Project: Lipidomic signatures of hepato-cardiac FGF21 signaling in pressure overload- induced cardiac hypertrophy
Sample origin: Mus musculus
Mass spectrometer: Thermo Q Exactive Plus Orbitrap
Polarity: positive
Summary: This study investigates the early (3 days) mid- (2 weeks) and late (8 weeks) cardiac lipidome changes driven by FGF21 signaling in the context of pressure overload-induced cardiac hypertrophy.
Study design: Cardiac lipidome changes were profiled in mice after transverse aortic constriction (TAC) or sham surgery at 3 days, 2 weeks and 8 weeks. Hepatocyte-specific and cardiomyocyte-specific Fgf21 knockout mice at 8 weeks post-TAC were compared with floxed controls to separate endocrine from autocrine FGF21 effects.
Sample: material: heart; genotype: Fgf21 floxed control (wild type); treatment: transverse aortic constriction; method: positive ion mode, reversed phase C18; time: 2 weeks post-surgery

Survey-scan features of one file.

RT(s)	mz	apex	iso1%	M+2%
60	766.5302	7.1e5	-	-
60	396.3314	5.9e5	-	-
60	314.3045	5.9e5	-	-
60	432.3673	4.5e5	26	-
60	417.3318	3.4e5	-	-
60	242.2836	2.9e5	-	-
60	373.2940	2.1e5	-	-
60	431.3469	2.0e5	-	-
60	357.2989	1.7e5	-	-
60	474.4145	1.6e5	-	-
60	410.3255	1.0e5	-	-
60	446.3830	8.8e4	-	-
60	370.3308	7.1e4	-	-
62	542.3209	1.6e6	32	-
62	722.5042	1.4e6	-	-
62	380.3360	2.2e5	-	-
62	184.0706	1.7e5	-	-
62	604.2916	1.2e5	-	-
62	482.4196	1.1e5	-	-
62	300.1441	6.8e4	-	-
64	386.3257	1.6e6	22	-
64	478.2921	1.6e6	24	-
64	672.4313	4.1e5	114	-
64	528.3074	2.8e5	-	-
64	504.8261	2.7e5	-	-
64	504.5751	2.6e5	-	-
64	448.2896	2.0e5	-	-
64	1008.1432	1.9e5	107	-
64	339.2882	1.4e5	-	-
64	454.3730	1.2e5	-	-
64	336.3095	1.1e5	-	-
64	346.3461	7.7e4	-	-
66	482.3233	1.2e6	-	-
66	474.3570	9.1e5	-	-
66	303.2312	6.6e5	-	-
66	390.3359	3.6e5	-	-
66	384.3464	1.5e5	-	-
66	436.3413	1.0e5	-	-
66	410.3470	8.8e4	-	-
68	736.4837	7.8e5	-	-
68	530.4045	7.5e5	-	-
68	468.3678	7.2e5	-	-
68	258.2786	1.9e5	-	-
68	167.0128	1.3e5	-	-
68	388.3413	1.3e5	-	-
68	287.2362	1.3e5	-	-
68	430.3517	1.3e5	-	-
68	737.5666	1.1e5	-	-
69	692.4577	1.3e6	35	-
69	486.3786	1.2e6	-	-
69	305.2468	9.8e5	18	-
69	326.3775	5.4e5	-	-
69	392.3517	5.1e5	-	-
69	508.3390	3.3e5	-	-
69	350.3047	3.1e5	-	-
69	500.3934	2.7e5	-	-
69	470.3834	2.0e5	-	-
69	406.3673	1.9e5	-	-
69	676.4626	1.2e5	-	-
69	496.4196	8.9e4	-	-
69	584.4726	6.9e4	-	-
71	450.3572	1.6e6	26	-
71	300.2890	1.5e6	-	-
71	282.2785	8.0e5	-	-
71	412.3415	6.5e5	26	-
71	375.3209	3.9e5	-	-
71	574.3942	3.8e5	-	-
71	397.2943	3.8e5	-	-
71	484.3989	3.8e5	-	-
71	456.3679	3.4e5	-	-
71	384.3940	2.5e5	28	-
71	632.4358	1.4e5	-	-
71	172.1329	7.2e4	-	-
73	370.2944	1.5e6	23	-
73	567.3635	8.7e5	65	-
73	530.3677	4.9e5	-	-
73	644.4935	2.0e5	-	-
73	227.1273	1.5e5	-	-
73	364.3413	6.8e4	-	-
74	543.3417	1.2e6	-	-
74	284.3305	4.3e5	-	-
74	486.3430	3.6e5	-	-
74	184.0726	3.2e5	-	-
74	600.4669	2.2e5	-	-
74	572.3701	2.1e5	-	-
74	588.4115	1.8e5	-	-
74	746.5614	1.3e5	-	-
74	384.3102	7.6e4	-	-
74	410.4097	7.3e4	-	-
76	554.3916	1.4e6	-	-
76	586.4090	1.3e6	-	-
76	580.3597	9.9e5	26	-
76	534.2941	9.8e5	-	-
76	572.3933	9.7e5	-	-
76	478.3283	6.6e5	-	-
76	529.3258	5.1e5	-	-
76	580.2908	4.2e5	-	-
76	564.3133	3.9e5	35	-
76	599.2609	3.1e5	-	-
76	598.2641	3.0e5	-	-
76	558.3777	2.8e5	-	-
76	556.4415	2.8e5	-	-
76	516.3320	1.8e5	-	-
76	516.3884	1.6e5	-	-
76	702.5344	1.6e5	-	-
76	307.2623	7.3e4	-	-
76	232.1541	7.3e4	-	-
78	516.3520	1.4e6	27	-
78	302.3045	4.9e5	-	-
78	512.4147	4.1e5	-	-
78	658.5091	2.6e5	-	-
78	476.3728	2.3e5	-	-
78	594.3754	2.2e5	-	-
78	544.3838	1.8e5	-	-
78	242.2586	7.6e4	-	-
78	472.3626	7.4e4	-	-
80	444.3675	1.7e6	23	-
80	544.3365	1.1e6	29	-
80	372.3464	6.4e5	-	-
80	472.3262	6.2e5	-	-
80	652.4178	4.9e5	-	-
80	468.3886	4.2e5	-	-
80	616.0490	2.7e5	-	-
80	398.2898	2.3e5	-	-
80	614.4829	2.2e5	-	-
80	476.2742	1.8e5	-	-
80	549.3738	1.6e5	-	-
80	766.8241	1.2e5	115	-
80	575.8717	1.0e5	-	-
80	706.4392	9.0e4	-	-
80	618.4205	8.9e4	-	-
82	342.3360	1.6e6	23	-
82	500.3568	2.1e5	-	-
82	575.6205	1.4e5	-	-
82	446.3830	8.6e4	-	-
82	622.3709	7.0e4	-	-
83	608.3921	8.2e5	28	25
83	540.3656	4.9e5	-	-
83	336.3253	4.7e5	-	-
83	424.3635	3.4e5	-	-
83	273.2280	2.7e5	13	-
83	570.4573	2.6e5	29	-
83	399.3943	2.6e5	-	-
83	270.3149	2.6e5	-	-
83	646.4076	1.7e5	-	-
83	452.3934	1.2e5	-	-
83	413.4099	1.2e5	-	-
84	480.3082	1.2e6	27	-
84	470.3836	6.7e5	24	-
84	439.4251	3.1e5	32	-
84	526.4309	2.8e5	27	-
84	380.3365	2.0e5	-	-
84	428.2993	1.1e5	-	-
84	502.3882	7.7e4	-	-
84	622.4073	6.7e4	-	-
85	564.3659	7.9e5	31	23
85	352.3206	6.8e5	24	-
85	548.3707	5.4e5	-	-
85	324.2892	3.5e5	-	-
85	397.3784	1.8e5	-	-
85	410.3737	1.7e5	-	-
85	398.3627	1.4e5	-	-
85	453.4407	1.2e5	-	-
87	480.3444	7.1e5	29	-
87	681.3427	5.6e5	-	-
87	695.3582	5.1e5	35	-
87	710.3941	4.4e5	41	-
87	195.1227	1.9e5	-	-
87	752.4046	1.8e5	-	-
87	659.2870	1.7e5	-	-
87	668.3474	1.3e5	-	-
87	364.3409	7.5e4	-	-
87	464.3731	1.4e5	-	-
87	666.4337	1.0e5	-	-
87	336.3103	8.7e4	-	-
87	483.4081	6.7e4	-	-
88	379.2836	8.7e4	-	-
88	240.1803	7.3e4	-	-
89	482.3605	1.5e6	25	-
89	520.3399	7.4e5	29	24
89	746.5051	1.2e5	41	-
89	348.3257	7.4e4	-	-
90	412.3786	8.4e5	27	-
90	388.3420	1.6e5	-	-
90	532.3378	1.6e5	26	-
90	420.3318	9.4e4	-	-
90	506.3610	8.3e4	-	-
91	414.3577	1.3e6	26	-
91	438.2979	1.2e6	23	-
91	486.3944	1.6e5	-	-
92	286.3100	1.7e5	-	-
92	708.9538	3.7e5	88	-
92	356.3522	1.8e5	22	-
92	702.4794	1.6e5	39	-
93	476.3141	3.4e5	26	32
93	508.3766	2.6e5	26	-
93	504.3447	7.3e4	-	-
94	416.3734	3.7e5	25	-
94	225.2089	1.7e5	-	-
94	536.3715	1.3e5	-	-
95	482.4054	2.5e5	-	-
95	440.3735	2.4e5	24	-
95	468.3088	1.7e5	21	-
95	478.3894	1.2e5	29	-
96	464.3138	5.4e5	24	-
97	650.4398	3.0e5	35	-
97	658.4532	1.9e5	39	-
97	354.3364	8.3e4	-	-
98	438.3790	2.4e5	24	-
98	664.4193	9.0e4	-	-
98	455.3345	8.9e4	-	-
98	686.4396	6.7e4	-	-
99	710.4432	1.9e5	125	-
99	432.2876	1.6e5	26	-
99	533.3344	1.1e5	-	-
99	760.5786	8.3e4	-	-
99	1065.1614	7.2e4	97	-
99	421.4152	6.8e4	-	-
100	533.0838	1.1e5	67	-
100	422.3841	8.1e4	-	-
100	394.3527	1.5e5	-	-
100	716.5523	1.0e5	-	-
101	614.4268	2.0e5	30	-
102	624.3873	9.1e4	37	-
103	300.2894	7.9e5	20	-
103	672.5259	1.5e5	34	-
104	382.3676	1.3e5	-	-
104	312.3618	2.1e5	-	-
105	628.4989	1.7e5	-	-
105	696.4437	7.2e4	-	-
106	608.3916	6.4e5	37	-
106	626.2949	1.7e5	-	-
106	657.4796	1.7e5	-	-
106	592.3442	1.7e5	42	-
106	570.3996	1.2e5	-	-
106	617.2638	1.2e5	41	50
106	450.3775	8.0e4	-	-
106	427.3022	6.8e4	-	-
107	388.3927	1.0e6	26	-
107	1069.7152	9.6e5	48	-
107	562.3258	8.2e5	23	8
107	627.4695	3.8e5	-	-
107	1059.2189	3.7e5	-	-
107	627.2926	3.7e5	23	-
107	608.3221	3.3e5	21	-
107	543.3432	3.0e5	57	-
107	552.8290	2.8e5	58	-
107	814.5106	2.8e5	-	-
107	506.3603	2.6e5	39	-
107	184.0730	2.5e5	-	-
107	584.4717	2.2e5	36	-
107	535.3536	2.0e5	-	-
107	614.3395	1.5e5	-	-
107	805.0252	1.4e5	-	-
107	568.4075	1.4e5	-	-
107	552.3294	1.3e5	-	-
107	649.2745	1.2e5	-	-
107	1140.6278	1.0e5	-	-
107	1198.5869	6.9e4	73	-
107	165.1467	6.8e4	-	-
109	326.3045	5.9e5	19	-
109	287.2362	2.0e5	-	-
109	622.4071	1.7e5	37	-
109	637.3389	1.2e5	-	-
109	623.2865	1.0e5	-	-
109	631.3296	7.3e4	-	-
109	408.2942	6.7e4	-	-
110	369.3831	2.1e5	-	-
110	354.3358	2.1e5	-	-
110	399.3938	1.2e5	-	-
110	648.4223	1.2e5	-	-
110	362.2681	1.1e5	-	-
111	550.3857	1.5e6	31	6
111	767.5564	3.2e5	53	-
111	540.4455	2.4e5	28	-
111	384.2814	1.5e5	-	-
111	723.5300	1.2e5	-	-
111	336.3251	1.1e5	-	-
111	412.4258	9.8e4	-	-
112	554.1753	2.9e5	42	-
112	582.2065	2.0e5	-	-
112	371.1006	1.8e5	-	-
112	566.3450	1.5e5	-	-
113	504.3059	4.7e5	25	-
113	261.2281	1.5e5	-	-
113	472.3993	1.4e5	-	-
113	642.5149	1.2e5	-	-
113	464.3130	1.1e5	-	-
113	539.2408	7.9e4	-	-
113	206.1022	6.9e4	-	-
114	400.3781	7.0e5	26	-
114	440.4093	5.2e5	28	-
114	496.4204	2.5e5	27	-
114	526.2871	1.1e5	-	-
115	396.3834	1.3e5	-	-
115	585.2706	7.1e4	-	-
116	370.3676	4.5e5	23	-
116	452.3946	2.2e5	23	-
116	598.4891	1.1e5	-	-
117	352.3207	7.7e4	-	-
118	282.2789	3.9e5	20	-
118	298.3465	1.1e5	-	-
119	212.2119	4.2e5	-	-
119	767.5574	3.8e5	47	-
119	674.4395	9.8e4	46	-
120	352.2326	1.3e5	-	-
120	554.4630	1.1e5	-	-
121	415.2368	5.9e5	22	-
121	691.5297	5.1e5	40	-
121	727.6009	4.4e5	44	-
121	353.2661	3.6e5	22	-
121	399.2590	3.5e5	20	-
121	480.4050	3.1e5	28	-
121	713.5851	3.0e5	-	-
121	313.2734	2.6e5	-	-
121	444.4048	2.6e5	27	-
121	331.2843	2.4e5	-	-
121	425.2223	2.1e5	-	-
121	745.5143	2.0e5	-	-
121	195.1228	1.7e5	-	-
121	714.4735	1.6e5	-	-
121	408.3684	1.4e5	-	-
121	714.6058	1.3e5	-	-
121	483.2244	1.1e5	-	-
121	726.6043	9.5e4	-	-
121	437.1935	7.5e4	-	-
121	416.2489	7.2e4	-	-
121	726.4712	6.9e4	-	-
122	364.2324	1.4e5	-	-
122	306.1908	8.9e4	-	-
123	696.5262	8.3e4	-	-
123	473.2648	1.3e5	-	-
123	444.3797	1.3e5	-	-
123	508.3765	8.3e4	-	-
124	431.3845	2.8e5	25	-
124	228.1957	2.7e5	14	-
124	445.4001	1.2e5	-	-
124	510.4369	9.8e4	-	-
124	430.3640	9.5e4	-	-
124	364.3418	7.8e4	-	-
125	584.3950	2.0e5	42	-
126	652.4998	8.9e4	-	-
126	546.3711	3.2e5	32	-
126	560.3868	2.3e5	32	-
126	459.2654	1.3e5	-	-
126	488.4098	1.0e5	35	-
126	850.5423	9.5e4	92	-
126	504.3245	8.0e4	-	-
126	642.5152	7.1e4	-	-
128	466.4092	1.1e5	-	-
128	604.1290	8.4e4	-	-
129	510.3913	3.5e5	23	-
129	698.3397	2.9e5	40	-
129	740.3865	2.6e5	40	-
129	754.4022	1.9e5	45	-
129	670.3085	1.6e5	33	-
129	712.3552	1.4e5	44	-
129	653.2819	1.2e5	-	-
129	560.3685	1.1e5	-	-
129	608.4724	8.9e4	-	-
129	598.4879	8.5e4	-	-
130	416.3728	2.0e5	24	-
131	466.3286	8.2e5	25	-
131	442.3880	2.5e5	30	-
131	724.4094	7.5e4	-	-
132	195.1227	1.7e5	-	-
133	554.4627	1.0e5	-	-
133	384.3832	9.2e4	-	-
135	433.2848	1.3e6	29	3
135	432.2778	2.7e5	-	-
135	431.3847	2.5e5	27	-
135	445.4000	1.0e5	-	-
135	244.1905	1.0e5	-	-
135	417.2536	7.1e4	-	-
137	510.4370	9.5e4	-	-
137	468.3452	7.6e4	-	-
139	430.3893	1.7e5	27	-
140	678.4703	8.7e4	38	-
140	623.5727	1.6e5	38	-
141	466.4106	1.0e5	-	-
142	484.4363	1.3e5	33	-
142	561.4187	6.8e4	-	-
143	321.1475	1.5e5	-	-
143	335.1626	1.5e5	-	-
143	695.5575	9.3e4	51	-
143	348.2818	6.7e4	-	-
145	239.2247	9.3e4	-	-
145	422.3839	7.5e4	-	-
146	452.3864	8.2e4	-	-
149	503.8583	8.9e4	51	-
149	972.4732	7.8e4	72	-
149	328.3210	1.0e6	21	-
149	211.1935	1.6e5	-	-
149	544.3923	1.4e5	34	-
149	930.4268	1.4e5	63	-
149	885.3683	1.3e5	61	-
149	902.3951	1.1e5	54	-
149	558.4077	8.1e4	-	-
149	986.4891	6.9e4	58	-
150	225.2090	2.0e5	-	-
